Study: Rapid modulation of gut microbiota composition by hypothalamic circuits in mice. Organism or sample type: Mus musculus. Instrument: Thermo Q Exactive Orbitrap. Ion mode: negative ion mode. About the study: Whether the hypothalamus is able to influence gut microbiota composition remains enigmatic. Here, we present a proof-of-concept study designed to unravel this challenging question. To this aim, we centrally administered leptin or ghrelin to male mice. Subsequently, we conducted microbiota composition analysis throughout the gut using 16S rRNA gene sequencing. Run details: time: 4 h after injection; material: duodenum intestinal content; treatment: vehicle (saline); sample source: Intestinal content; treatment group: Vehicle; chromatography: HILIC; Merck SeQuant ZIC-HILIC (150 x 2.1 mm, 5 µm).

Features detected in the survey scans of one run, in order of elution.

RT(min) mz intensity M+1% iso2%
2.60 197.0229 1.5e6 - -
2.60 226.9969 1.4e6 5 14
2.60 554.3166 1.4e6 25 -
2.60 145.0518 1.3e6 - -
2.60 319.0970 1.3e6 - -
2.60 86.0001 1.2e6 - -
2.60 75.0089 1.0e6 - -
2.60 88.0127 9.8e5 13 -
2.60 105.0204 9.3e5 - -
2.60 82.9723 9.1e5 - -
2.60 771.5209 8.9e5 43 27
2.65 496.2739 3.5e7 27 2
2.65 273.0073 1.2e7 11 4
2.65 187.0732 2.6e6 7 2
2.65 242.9969 2.3e6 8 3
2.65 393.0650 1.8e6 20 -
2.65 90.0284 1.6e6 - -
2.65 290.1067 1.3e6 - -
2.76 464.3016 3.9e6 29 6
2.82 128.0366 2.2e7 5 1
2.82 182.0467 2.3e6 7 -
2.82 190.0729 9.6e5 - -
2.87 160.0449 2.3e7 6 5
2.93 481.2077 5.5e6 24 4
2.93 164.0520 2.7e6 - -
2.93 119.0363 1.8e6 - -
2.98 159.0310 1.3e6 - -
2.98 90.0284 1.0e6 - -
2.98 231.0989 9.7e5 - -
3.04 91.0043 7.5e7 - -
3.04 206.0465 2.8e7 11 -
3.04 242.0228 4.1e6 11 26
3.04 269.0412 2.4e6 10 -
3.04 103.0047 1.5e6 - -
3.09 318.0290 1.7e6 - -
3.09 333.9583 1.3e6 - -
3.14 110.9771 1.9e7 1 5
3.25 126.9063 4.1e7 - -
3.25 172.9114 1.2e6 - -
3.30 512.2691 3.4e8 31 3
